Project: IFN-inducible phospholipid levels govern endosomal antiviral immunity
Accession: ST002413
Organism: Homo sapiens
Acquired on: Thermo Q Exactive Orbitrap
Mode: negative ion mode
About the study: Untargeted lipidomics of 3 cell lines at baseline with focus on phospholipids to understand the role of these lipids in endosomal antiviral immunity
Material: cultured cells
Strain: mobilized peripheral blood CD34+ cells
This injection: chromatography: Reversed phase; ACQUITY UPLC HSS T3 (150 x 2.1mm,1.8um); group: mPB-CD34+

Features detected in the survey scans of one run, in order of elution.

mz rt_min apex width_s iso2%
237.9751 0.70 6.8e3 4 -
268.2374 0.70 5.2e3 14 -
221.0823 0.70 4.0e3 19 -
242.1848 0.70 3.8e3 8 -
255.2477 0.70 6.3e3 13 -
480.9867 0.70 5.3e3 29 -
175.0875 0.70 4.4e3 20 -
237.1866 0.70 4.2e3 18 -
239.1407 0.70 4.1e3 26 -
198.0781 0.70 3.9e3 18 -
153.1028 0.71 3.1e4 3 -
193.0870 0.71 4.6e3 24 -
1281.0021 0.71 3.8e3 8 -
177.0667 0.72 4.3e3 31 -
153.1028 0.74 3.1e4 3 -
229.1814 0.74 5.2e3 31 -
299.2603 0.74 5.1e3 11 -
289.1682 0.74 4.5e3 8 -
365.9330 0.74 4.4e3 18 -
222.8785 0.74 4.3e3 18 -
256.1211 0.74 4.0e3 8 -
358.9453 0.74 3.9e3 7 -
237.1251 0.76 4.7e3 7 -
232.1208 0.76 3.8e3 35 -
171.0271 0.78 4.5e3 8 -
158.8927 0.79 1.5e4 9 -
212.1295 0.79 4.7e3 8 -
172.0622 0.79 4.2e3 11 -
1380.9932 0.79 3.8e3 6 -
283.1674 0.80 5.2e3 9 -
199.1089 0.80 4.2e3 25 -
255.1611 0.80 4.2e3 25 -
1365.9778 0.81 4.7e3 8 -
186.1135 0.81 3.8e3 14 -
200.9038 0.82 4.1e3 29 -
355.9109 0.83 6.0e3 14 -
256.2008 0.83 3.8e3 8 -
216.1146 0.84 4.2e3 9 -
214.1533 0.84 4.0e3 6 -
237.9751 0.85 8.8e3 7 -
253.1455 0.85 4.3e3 10 -
342.0456 0.86 2.5e4 6 -
364.0278 0.86 7.0e3 4 -
268.1929 0.86 3.8e3 19 -
334.0278 0.87 1.3e4 6 -
206.9063 0.87 5.2e3 50 -
155.8865 0.87 4.5e3 6 -
376.9814 0.87 4.5e3 6 -
269.8620 0.87 4.0e3 4 -
672.0615 0.88 1.9e4 5 -
242.8736 0.88 8.8e3 5 -
655.1123 0.88 8.4e3 4 -
264.1364 0.88 5.1e3 5 -
223.1092 0.88 4.6e3 7 -
325.0669 0.88 4.5e3 2 -
246.1256 0.88 3.9e3 6 -
153.1028 0.89 3.6e4 12 -
628.0588 0.89 2.1e4 4 -
587.0322 0.89 2.0e4 4 -
158.8927 0.89 1.7e4 6 -
338.0677 0.89 1.1e4 5 -
689.0483 0.89 8.6e3 4 -
674.0592 0.89 7.5e3 4 -
248.0808 0.89 5.7e3 36 -
194.8833 0.89 5.0e3 16 -
282.2086 0.89 4.5e3 23 -
205.0984 0.89 4.1e3 36 -
187.0623 0.89 4.1e3 12 -
316.8912 0.91 3.9e4 5 -
633.1297 0.91 3.6e4 5 -
217.8542 0.91 2.4e4 5 -
333.0300 0.91 2.3e4 6 -
240.9090 0.91 2.2e4 5 -
302.5347 0.91 1.7e4 5 -
580.0493 0.91 1.3e4 4 -
315.8951 0.91 9.8e3 5 -
262.8196 0.91 9.0e3 4 -
258.9016 0.91 9.0e3 5 -
588.0771 0.91 8.7e3 4 -
259.8199 0.91 6.7e3 4 -
641.1577 0.91 5.9e3 4 -
691.0461 0.91 4.4e3 4 -
177.0667 0.91 4.2e3 4 -
188.0928 0.91 3.7e3 5 -
540.0553 0.95 3.4e4 5 -
425.0821 0.97 4.1e4 5 -
173.0088 0.97 3.8e4 5 -
347.0409 0.97 3.8e4 6 -
359.0685 0.97 3.1e4 6 -
304.1159 0.97 3.1e4 5 -
300.0497 0.97 3.0e4 5 -
218.8508 0.97 2.6e4 6 -
362.1037 0.99 3.9e4 5 -
230.0073 0.99 2.2e4 5 -
169.0614 0.99 1.6e4 7 -
166.9934 1.24 3.5e4 6 -
303.9622 1.24 2.7e4 10 -
270.9015 1.24 2.2e4 6 -
276.9418 1.27 1.5e4 6 -
176.9358 1.29 3.8e4 7 -
